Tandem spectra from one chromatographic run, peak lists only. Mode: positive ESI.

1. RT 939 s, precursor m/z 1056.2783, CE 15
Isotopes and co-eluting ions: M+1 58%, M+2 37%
147.0630 <236> 207.0281 <223> 221.0812 <517> 222.0803 <190> 223.0792 <116> 266.9925 <102> 281.0464 <867> 282.0479 <333> 283.0441 <332> 341.0103 <368> 342.0113 <197> 343.0114 <170> 355.0652 <790> 356.0638 <489> 357.0545 <152> 357.0656 <314> 415.0304 <141> 429.0799 <273> 430.0821 <198> 505.0924 <111> 982.2549 <122> 1056.2776 <1000>

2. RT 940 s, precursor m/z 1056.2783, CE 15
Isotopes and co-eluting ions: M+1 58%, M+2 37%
147.0635 <155> 207.0300 <399> 221.0796 <718> 222.0826 <248> 266.9949 <174> 281.0463 <1000> 282.0471 <483> 283.0492 <170> 341.0132 <381> 342.0119 <285> 343.0103 <297> 355.0647 <959> 356.0654 <665> 357.0620 <501> 415.0274 <180> 416.0305 <147> 429.0805 <316> 430.0762 <171> 430.0862 <137> 431.0799 <261> 503.0999 <166> 1056.2800 <933>

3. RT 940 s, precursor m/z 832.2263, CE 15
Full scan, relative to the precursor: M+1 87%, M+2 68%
73.0451 <95> 147.0632 <254> 149.0419 <90> 207.0276 <182> 221.0798 <321> 221.0845 <190> 222.0799 <149> 266.9946 <303> 267.9927 <80> 281.0463 <586> 282.0456 <201> 283.0430 <89> 341.0112 <275> 342.0137 <115> 355.0645 <1000> 356.0645 <358> 357.0606 <115> 357.0668 <133> 400.9791 <81> 415.0258 <106> 429.0840 <102> 832.2305 <206>

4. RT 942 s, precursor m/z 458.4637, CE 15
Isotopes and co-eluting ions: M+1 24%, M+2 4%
91.0524 <140> 173.0566 <71> 198.2193 <103> 199.2242 <108> 212.2344 <499> 221.0985 <91> 241.1158 <98> 248.2057 <61> 260.0898 <74> 292.0398 <147> 302.8817 <61> 329.1707 <71> 347.8876 <91> 366.3983 <611> 366.4114 <163> 367.4031 <358> 369.4143 <71> 382.8548 <84> 415.1347 <138> 424.9767 <214> 445.1220 <71> 458.4637 <1000>

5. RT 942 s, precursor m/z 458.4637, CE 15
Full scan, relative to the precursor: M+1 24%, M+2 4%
58.0646 <81> 73.0461 <81> 173.0536 <53> 212.2339 <321> 213.2401 <78> 215.0725 <99> 237.0771 <50> 241.1207 <56> 244.1237 <45> 284.9463 <64> 311.1141 <48> 322.9795 <48> 361.1642 <57> 366.4019 <460> 366.4092 <226> 367.4089 <142> 373.7129 <54> 398.2938 <72> 416.8289 <48> 426.1612 <76> 432.2769 <60> 458.4656 <1000>

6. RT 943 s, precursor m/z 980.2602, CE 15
147.0633 <235> 207.0293 <207> 221.0813 <534> 266.9948 <157> 281.0460 <1000> 282.0466 <257> 283.0457 <134> 295.0980 <73> 326.9617 <109> 341.0128 <604> 342.0117 <189> 343.0106 <100> 355.0645 <687> 356.0644 <209> 357.0634 <85> 415.0296 <199> 429.0804 <497> 430.0811 <226> 431.0771 <92> 503.0983 <237> 504.0979 <108> 980.2619 <430>

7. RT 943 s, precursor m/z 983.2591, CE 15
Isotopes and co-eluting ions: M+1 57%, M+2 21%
73.0469 <168> 207.0283 <243> 208.0288 <112> 221.0802 <539> 222.0834 <283> 266.9948 <182> 281.0461 <1000> 282.0472 <454> 283.0442 <361> 341.0147 <302> 342.0122 <292> 343.0089 <308> 355.0629 <467> 356.0633 <268> 357.0586 <217> 357.0685 <133> 429.0808 <307> 430.0832 <279> 431.0821 <334> 432.0787 <140> 505.0990 <156> 983.2600 <619>

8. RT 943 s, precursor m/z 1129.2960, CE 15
147.0638 <165> 207.0303 <229> 221.0809 <501> 222.0814 <97> 266.9959 <122> 281.0469 <502> 282.0437 <90> 282.0513 <76> 283.0524 <75> 295.1010 <62> 341.0129 <403> 342.0121 <180> 355.0642 <1000> 356.0646 <470> 357.0620 <135> 415.0281 <86> 429.0825 <513> 430.0805 <145> 431.0819 <125> 503.0960 <73> 1129.2797 <115> 1129.2992 <432>

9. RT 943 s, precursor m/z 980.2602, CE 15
147.0637 <166> 207.0284 <256> 221.0810 <545> 222.0819 <78> 266.9946 <137> 281.0463 <1000> 282.0458 <180> 283.0443 <79> 326.9618 <76> 341.0117 <451> 342.0106 <109> 343.0114 <67> 355.0645 <499> 356.0630 <178> 415.0266 <64> 429.0811 <531> 430.0815 <132> 431.0785 <94> 503.0985 <248> 504.0978 <93> 505.1006 <73> 980.2601 <454>

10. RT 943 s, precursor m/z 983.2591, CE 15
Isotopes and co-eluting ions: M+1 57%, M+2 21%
147.0631 <127> 207.0293 <281> 221.0804 <501> 222.0820 <211> 223.0807 <247> 266.9937 <126> 268.9925 <141> 281.0463 <1000> 282.0473 <564> 283.0447 <488> 341.0131 <680> 342.0135 <251> 343.0146 <191> 355.0633 <364> 356.0658 <413> 357.0632 <294> 415.0301 <177> 429.0819 <256> 430.0801 <320> 431.0763 <292> 505.1015 <163> 983.2586 <812>

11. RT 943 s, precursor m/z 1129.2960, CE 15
73.0460 <132> 147.0649 <189> 207.0283 <251> 221.0800 <718> 222.0851 <100> 266.9932 <157> 281.0461 <821> 282.0460 <312> 283.0507 <93> 341.0021 <105> 341.0120 <519> 342.0154 <256> 355.0652 <1000> 356.0652 <536> 357.0611 <212> 415.0288 <155> 429.0700 <121> 429.0839 <621> 430.0823 <423> 431.0805 <299> 503.0971 <168> 1129.2925 <715>

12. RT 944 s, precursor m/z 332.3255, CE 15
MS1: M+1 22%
91.0531 <235> 240.2649 <452> 241.2688 <49> 332.3261 <1000>

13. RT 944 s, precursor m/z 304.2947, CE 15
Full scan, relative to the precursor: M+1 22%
58.0638 <30> 91.0530 <338> 133.1622 <59> 157.0415 <37> 162.0139 <27> 198.9133 <60> 203.9222 <38> 206.9955 <23> 208.2646 <28> 212.2330 <533> 213.2364 <104> 250.9610 <23> 267.0009 <29> 304.2945 <1000>

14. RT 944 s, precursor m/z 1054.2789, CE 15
147.0636 <84> 207.0293 <157> 221.0807 <523> 266.9938 <166> 281.0467 <717> 282.0464 <128> 283.0459 <54> 341.0132 <369> 342.0143 <125> 343.0097 <54> 355.0641 <1000> 356.0649 <244> 357.0602 <115> 395.4781 <82> 415.0274 <118> 416.0305 <65> 429.0813 <289> 430.0819 <115> 431.0805 <53> 503.0988 <143> 504.1008 <70> 1054.2798 <393>

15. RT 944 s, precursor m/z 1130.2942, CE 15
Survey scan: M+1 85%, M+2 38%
73.0457 <132> 207.0270 <206> 221.0812 <815> 222.0803 <135> 223.0801 <81> 266.9937 <116> 281.0472 <666> 282.0449 <271> 283.0466 <264> 341.0117 <393> 342.0153 <168> 343.0095 <219> 355.0646 <1000> 356.0652 <591> 357.0599 <384> 357.0717 <118> 369.1109 <83> 429.0809 <597> 430.0815 <230> 431.0813 <230> 1055.2784 <103> 1130.2976 <669>

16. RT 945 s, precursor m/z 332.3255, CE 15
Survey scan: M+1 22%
91.0533 <150> 92.0570 <41> 240.2643 <453> 241.2681 <117> 332.3255 <1000>

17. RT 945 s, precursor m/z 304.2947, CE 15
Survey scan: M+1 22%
58.0640 <30> 91.0533 <380> 157.0969 <49> 212.2336 <735> 213.2379 <90> 225.0678 <132> 304.2957 <1000>

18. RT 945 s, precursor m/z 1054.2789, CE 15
73.0464 <62> 147.0635 <154> 207.0287 <180> 221.0811 <476> 266.9950 <133> 281.0468 <850> 282.0472 <201> 283.0461 <73> 295.0996 <78> 341.0118 <302> 342.0130 <127> 355.0640 <1000> 356.0617 <149> 356.0693 <143> 357.0652 <107> 415.0301 <160> 416.0319 <51> 429.0809 <290> 430.0860 <88> 431.0790 <79> 503.0990 <135> 1054.2793 <526>

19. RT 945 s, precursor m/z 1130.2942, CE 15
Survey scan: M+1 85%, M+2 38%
147.0625 <138> 207.0289 <214> 221.0808 <534> 222.0828 <239> 223.0790 <110> 266.9975 <114> 281.0479 <705> 282.0473 <240> 283.0447 <362> 295.0919 <117> 326.9589 <108> 341.0125 <349> 342.0116 <227> 343.0100 <152> 355.0637 <1000> 356.0640 <451> 357.0612 <377> 429.0813 <720> 430.0806 <555> 431.0801 <173> 504.1003 <123> 1130.2913 <982>

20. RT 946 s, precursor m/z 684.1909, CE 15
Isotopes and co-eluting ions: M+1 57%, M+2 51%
73.0472 <391> 147.0643 <329> 207.0294 <472> 208.0297 <250> 221.0794 <680> 266.9953 <364> 281.0486 <445> 324.9773 <338> 341.0124 <1000> 342.0037 <324> 343.0027 <185> 343.0115 <255> 355.0656 <461> 356.0659 <411> 357.0680 <190> 400.9782 <223> 429.0770 <344> 429.0874 <618> 430.0847 <172> 431.0835 <228> 566.5013 <273> 639.8888 <177>

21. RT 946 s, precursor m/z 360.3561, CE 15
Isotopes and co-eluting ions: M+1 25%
70.0321 <66> 79.8711 <21> 88.9296 <23> 91.0536 <218> 92.0583 <23> 153.0872 <19> 198.9176 <23> 268.2938 <418> 268.2995 <123> 269.3017 <83> 275.1924 <28> 276.2331 <19> 279.0702 <36> 319.1649 <24> 319.9855 <30> 320.6622 <21> 326.1017 <23> 327.9590 <24> 327.9674 <32> 328.9614 <18> 344.6956 <19> 360.3570 <1000>

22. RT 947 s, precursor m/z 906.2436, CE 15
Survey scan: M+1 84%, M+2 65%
73.0451 <152> 147.0624 <179> 207.0294 <414> 221.0810 <488> 266.9942 <312> 267.9952 <67> 281.0461 <629> 282.0462 <139> 324.9816 <73> 341.0118 <942> 342.0155 <230> 343.0086 <64> 355.0640 <1000> 356.0572 <99> 356.0667 <111> 357.0612 <113> 415.0313 <73> 429.0804 <596> 429.0892 <169> 430.0808 <231> 431.0805 <147> 906.2446 <465>

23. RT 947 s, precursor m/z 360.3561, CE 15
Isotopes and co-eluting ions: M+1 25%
91.0527 <82> 268.2954 <530> 268.7400 <30> 269.2964 <49> 269.3015 <41> 316.3751 <23> 345.1291 <22> 360.3562 <1000>

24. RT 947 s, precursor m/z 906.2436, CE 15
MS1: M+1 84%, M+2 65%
147.0641 <227> 207.0294 <320> 208.0324 <60> 221.0807 <708> 222.0829 <59> 266.9938 <338> 281.0458 <751> 282.0469 <129> 341.0124 <1000> 342.0127 <242> 355.0635 <810> 356.0602 <93> 356.0694 <164> 357.0613 <160> 400.9786 <107> 415.0323 <108> 429.0804 <822> 430.0812 <338> 431.0700 <70> 431.0818 <213> 432.0733 <67> 906.2480 <369>

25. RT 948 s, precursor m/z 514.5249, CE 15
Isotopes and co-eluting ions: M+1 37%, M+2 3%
163.8844 <42> 192.1447 <46> 198.1494 <39> 215.1082 <33> 240.2657 <145> 241.8322 <48> 315.9207 <29> 343.2210 <35> 363.2477 <36> 402.8057 <42> 408.7133 <30> 422.4651 <603> 423.4722 <105> 424.0548 <39> 514.5226 <1000> 514.5326 <346>

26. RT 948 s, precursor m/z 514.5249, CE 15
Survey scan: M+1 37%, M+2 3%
91.0538 <39> 180.1385 <41> 223.0753 <24> 240.2668 <275> 241.2669 <60> 254.0892 <32> 255.2260 <36> 330.1187 <28> 345.1376 <69> 364.0651 <29> 397.1715 <26> 422.4673 <566> 423.4614 <57> 423.4717 <116> 424.4693 <49> 432.0286 <35> 444.1836 <31> 514.5267 <1000>

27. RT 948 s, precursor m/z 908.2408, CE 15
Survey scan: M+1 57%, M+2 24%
73.0460 <197> 147.0634 <317> 207.0287 <423> 221.0808 <862> 222.0836 <291> 266.9962 <485> 267.9971 <237> 281.0470 <758> 282.0426 <186> 282.0499 <234> 283.0466 <315> 341.0128 <764> 342.0129 <981> 343.0099 <344> 355.0650 <711> 356.0652 <1000> 357.0574 <262> 429.0767 <444> 429.0860 <516> 430.0794 <687> 431.0784 <499> 908.2390 <973>

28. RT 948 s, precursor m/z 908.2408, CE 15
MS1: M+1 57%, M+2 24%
147.0650 <235> 207.0271 <188> 221.0812 <655> 222.0820 <318> 266.9949 <273> 267.9923 <138> 268.9932 <125> 281.0461 <614> 282.0431 <196> 295.0989 <149> 341.0136 <602> 342.0117 <497> 343.0065 <195> 343.0143 <274> 355.0637 <1000> 356.0667 <572> 357.0612 <303> 429.0819 <668> 430.0841 <445> 431.0794 <426> 908.2299 <235> 908.2471 <517>

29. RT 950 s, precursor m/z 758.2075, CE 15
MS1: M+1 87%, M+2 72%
73.0461 <139> 147.0647 <207> 207.0272 <227> 221.0800 <200> 222.0831 <89> 266.9930 <80> 281.0457 <1000> 282.0479 <283> 283.0433 <122> 326.9595 <262> 341.0124 <445> 342.0098 <179> 355.0599 <97> 355.0673 <129> 415.0311 <212> 416.0282 <78> 429.0840 <183> 430.0808 <117> 431.0818 <102> 503.0985 <177> 504.1019 <76> 758.2073 <292>

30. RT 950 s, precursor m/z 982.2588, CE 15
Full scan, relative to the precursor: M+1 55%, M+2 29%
73.0460 <141> 147.0638 <199> 221.0813 <567> 222.0821 <246> 266.9948 <181> 281.0463 <1000> 282.0469 <469> 283.0418 <224> 283.0488 <189> 341.0135 <550> 342.0123 <349> 343.0120 <181> 355.0648 <537> 356.0661 <365> 357.0602 <170> 429.0819 <430> 430.0818 <354> 431.0806 <322> 503.0984 <143> 505.0948 <146> 980.2563 <193> 982.2632 <490>

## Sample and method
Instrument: Waters SYNAPT G2-S
